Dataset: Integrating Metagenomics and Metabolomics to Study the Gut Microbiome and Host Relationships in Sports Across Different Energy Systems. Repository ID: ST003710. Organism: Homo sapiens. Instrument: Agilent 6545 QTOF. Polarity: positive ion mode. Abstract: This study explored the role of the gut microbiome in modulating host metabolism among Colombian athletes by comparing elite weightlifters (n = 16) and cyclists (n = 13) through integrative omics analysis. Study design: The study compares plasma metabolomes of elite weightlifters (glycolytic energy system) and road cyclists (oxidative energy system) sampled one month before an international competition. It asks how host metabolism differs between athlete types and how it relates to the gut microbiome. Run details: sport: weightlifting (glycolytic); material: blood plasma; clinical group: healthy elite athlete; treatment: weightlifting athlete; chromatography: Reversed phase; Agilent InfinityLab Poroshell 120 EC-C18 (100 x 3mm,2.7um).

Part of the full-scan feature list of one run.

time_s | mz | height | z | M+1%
1003 | 750.571 | 1.7e3 | - | -
1003 | 817.618 | 1.7e3 | - | -
1003 | 749.581 | 1.6e3 | - | -
1004 | 565.568 | 3.3e3 | 1 | 50
1004 | 675.510 | 1.7e3 | - | -
1005 | 751.571 | 5.0e3 | - | -
1005 | 924.272 | 2.8e3 | 1 | 90
1005 | 835.662 | 2.5e3 | - | -
1005 | 543.429 | 1.8e3 | - | -
1005 | 304.334 | 1.7e3 | - | -
1005 | 825.611 | 1.4e3 | - | -
1006 | 496.422 | 5.2e3 | - | -
1006 | 686.202 | 4.5e3 | 1 | 54
1006 | 435.348 | 2.6e3 | - | -
1006 | 281.212 | 2.0e3 | - | -
1006 | 792.668 | 1.9e3 | - | -
1006 | 823.600 | 1.8e3 | - | -
1006 | 740.641 | 1.8e3 | - | -
1007 | 685.204 | 6.1e3 | - | -
1007 | 747.608 | 5.8e3 | - | -
1007 | 654.605 | 5.7e3 | 1 | 41
1007 | 775.602 | 3.9e3 | - | -
1007 | 813.735 | 2.5e3 | - | -
1007 | 777.582 | 2.5e3 | - | -
1007 | 865.525 | 1.5e3 | - | -
1008 | 684.204 | 8.2e3 | - | -
1008 | 515.372 | 3.0e3 | - | -
1008 | 926.269 | 2.3e3 | - | -
1008 | 700.599 | 2.3e3 | - | -
1008 | 818.511 | 2.3e3 | - | -
1008 | 802.589 | 2.2e3 | - | -
1008 | 902.677 | 1.9e3 | - | -
1008 | 501.380 | 1.9e3 | - | -
1008 | 888.486 | 1.8e3 | - | -
1008 | 731.670 | 1.7e3 | - | -
1008 | 762.704 | 1.6e3 | - | -
1009 | 497.423 | 5.3e3 | 1 | 38
1009 | 333.335 | 4.1e3 | - | -
1009 | 547.402 | 3.9e3 | - | -
1009 | 488.396 | 2.9e3 | - | -
1009 | 489.397 | 2.2e3 | - | -
1010 | 523.437 | 7.4e3 | - | -
1010 | 637.503 | 4.4e3 | - | -
1010 | 591.431 | 3.5e3 | - | -
1010 | 615.520 | 3.3e3 | - | -
1010 | 184.089 | 2.8e3 | - | -
1010 | 327.254 | 2.6e3 | - | -
1010 | 826.561 | 1.9e3 | - | -
1010 | 680.618 | 1.8e3 | - | -
1011 | 521.423 | 6.4e3 | 1 | 41
1011 | 541.452 | 3.8e3 | - | -
1011 | 720.555 | 3.4e3 | - | -
1011 | 858.652 | 2.9e3 | - | -
1011 | 753.527 | 1.9e3 | - | -
1011 | 796.732 | 1.6e3 | - | -
1012 | 578.487 | 7.1e3 | - | -
1012 | 776.579 | 3.7e3 | - | -
1012 | 391.358 | 3.0e3 | - | -
1012 | 755.544 | 1.8e3 | - | -
1013 | 850.251 | 3.8e3 | 1 | 70
1013 | 263.238 | 2.5e3 | - | -
1013 | 885.513 | 2.2e3 | - | -
1013 | 97.101 | 1.8e3 | - | -
1014 | 465.393 | 7.2e3 | - | -
1014 | 773.623 | 6.5e3 | - | -
1014 | 859.500 | 5.4e3 | - | -
1014 | 738.573 | 3.9e3 | - | -
1014 | 425.400 | 3.8e3 | - | -
1014 | 897.456 | 3.0e3 | - | -
1014 | 836.669 | 2.5e3 | - | -
1014 | 710.519 | 2.4e3 | - | -
1014 | 868.631 | 1.8e3 | - | -
1014 | 253.253 | 1.7e3 | - | -
1014 | 748.622 | 1.6e3 | - | -
1014 | 111.117 | 1.5e3 | - | -
1014 | 1058.282 | 1.3e3 | - | -
1015 | 540.448 | 6.9e3 | - | -
1015 | 551.465 | 6.3e3 | - | -
1015 | 299.351 | 6.3e3 | - | -
1015 | 299.259 | 3.2e3 | - | -
1015 | 317.270 | 3.2e3 | - | -
1015 | 283.264 | 2.6e3 | - | -
1015 | 702.414 | 2.0e3 | - | -
1015 | 721.558 | 1.9e3 | - | -
1015 | 133.101 | 1.7e3 | - | -
1015 | 903.463 | 1.7e3 | - | -
1016 | 671.468 | 3.2e3 | 1 | 53
1016 | 607.432 | 2.6e3 | - | -
1016 | 233.154 | 2.1e3 | - | -
1016 | 922.471 | 2.1e3 | - | -
1016 | 533.456 | 2.0e3 | - | -
1016 | 924.480 | 2.0e3 | - | -
1017 | 686.441 | 5.1e3 | - | -
1017 | 896.452 | 5.1e3 | - | -
1017 | 791.620 | 1.8e3 | - | -
1017 | 512.417 | 1.5e3 | - | -
1018 | 709.516 | 6.5e3 | - | -
1018 | 586.452 | 4.3e3 | 1 | 48
1018 | 824.648 | 2.7e3 | - | -
1018 | 902.463 | 2.6e3 | - | -
1018 | 721.504 | 2.1e3 | - | -
1018 | 850.608 | 1.9e3 | - | -
1018 | 1046.795 | 1.8e3 | - | -
1019 | 726.571 | 7.5e3 | - | -
1019 | 547.436 | 5.8e3 | - | -
1019 | 584.474 | 5.5e3 | 1 | 39
1019 | 569.421 | 3.9e3 | - | -
1019 | 608.394 | 3.1e3 | - | -
1019 | 887.529 | 2.4e3 | - | -
1019 | 739.577 | 2.4e3 | - | -
1019 | 298.380 | 2.3e3 | - | -
1019 | 1015.269 | 1.9e3 | - | -
1019 | 633.474 | 1.7e3 | - | -
1019 | 898.609 | 1.6e3 | - | -
1019 | 978.762 | 1.4e3 | - | -
1020 | 436.401 | 8.2e3 | - | -
1020 | 463.401 | 5.6e3 | - | -
1020 | 840.486 | 5.5e3 | 1 | 61
1020 | 576.472 | 4.5e3 | - | -
1020 | 594.483 | 4.3e3 | - | -
1020 | 993.755 | 3.7e3 | - | -
1020 | 107.049 | 3.5e3 | - | -
1020 | 122.055 | 1.9e3 | - | -
1020 | 757.666 | 1.8e3 | - | -
1020 | 974.486 | 1.8e3 | - | -
1020 | 1057.282 | 1.7e3 | - | -
1020 | 687.443 | 1.6e3 | - | -
1021 | 375.348 | 8.8e3 | - | -
1021 | 456.349 | 4.1e3 | - | -
1021 | 694.547 | 2.5e3 | - | -
1021 | 778.579 | 2.3e3 | - | -
1021 | 835.662 | 2.0e3 | - | -
1021 | 900.802 | 1.9e3 | - | -
1021 | 912.993 | 1.9e3 | - | -
1022 | 163.112 | 3.3e3 | - | -
1022 | 696.616 | 3.1e3 | - | -
1022 | 998.290 | 2.4e3 | 1 | 79
1022 | 695.505 | 2.2e3 | - | -
1022 | 976.495 | 2.0e3 | - | -
1022 | 447.347 | 1.8e3 | - | -
1022 | 844.621 | 1.6e3 | - | -
1023 | 177.055 | 8.1e3 | - | -
1023 | 431.353 | 7.4e3 | 1 | 28
1023 | 862.628 | 6.5e3 | 1 | 51
1023 | 607.392 | 5.5e3 | - | -
1023 | 549.410 | 4.9e3 | - | -
1023 | 628.501 | 4.5e3 | 1 | 49
1023 | 416.389 | 4.2e3 | - | -
1023 | 701.410 | 3.7e3 | - | -
1023 | 541.367 | 3.5e3 | - | -
1023 | 228.269 | 3.5e3 | - | -
1023 | 135.044 | 2.5e3 | - | -
1023 | 694.497 | 2.3e3 | - | -
1023 | 458.349 | 2.1e3 | - | -
1023 | 393.323 | 2.0e3 | - | -
1023 | 369.429 | 1.8e3 | - | -
1023 | 477.396 | 1.6e3 | - | -
1023 | 792.658 | 1.6e3 | - | -
1024 | 565.404 | 8.1e3 | - | -
1024 | 633.452 | 7.8e3 | - | -
1024 | 564.397 | 5.6e3 | - | -
1024 | 280.235 | 3.1e3 | - | -
1024 | 119.086 | 2.5e3 | - | -
1024 | 564.432 | 2.2e3 | - | -
1024 | 631.481 | 2.1e3 | - | -
1024 | 139.112 | 2.0e3 | - | -
1025 | 435.349 | 7.5e3 | 1 | 31
1025 | 391.357 | 6.4e3 | - | -
1025 | 672.528 | 3.6e3 | - | -
1025 | 406.375 | 2.2e3 | - | -
1026 | 271.145 | 3.7e3 | - | -
1026 | 212.238 | 2.2e3 | - | -
1027 | 295.108 | 8.7e3 | - | -
1027 | 1068.702 | 7.8e3 | 1 | 77
1027 | 631.166 | 6.6e3 | - | -
1027 | 255.113 | 6.6e3 | - | -
1027 | 300.176 | 6.5e3 | - | -
1027 | 605.236 | 5.8e3 | 1 | 59
1027 | 867.372 | 5.7e3 | - | -
1027 | 253.097 | 5.3e3 | - | -
1027 | 637.159 | 4.8e3 | - | -
1027 | 242.104 | 4.6e3 | - | -
1027 | 623.228 | 4.4e3 | - | -
1027 | 667.185 | 4.3e3 | - | -
1027 | 619.196 | 4.3e3 | - | -
1027 | 285.122 | 3.9e3 | - | -
1027 | 227.119 | 3.8e3 | - | -
1027 | 256.121 | 3.4e3 | - | -
1027 | 645.257 | 3.3e3 | - | -
1027 | 213.102 | 3.0e3 | - | -
1027 | 533.450 | 2.0e3 | - | -
1028 | 297.243 | 5.9e3 | - | -
1028 | 577.128 | 3.2e3 | - | -
1028 | 279.094 | 2.6e3 | - | -
1028 | 642.155 | 2.5e3 | - | -
1029 | 824.656 | 2.2e3 | - | -
1029 | 763.633 | 2.1e3 | - | -
1029 | 598.509 | 2.1e3 | - | -
1029 | 129.018 | 1.7e3 | - | -
1030 | 445.389 | 7.9e3 | - | -
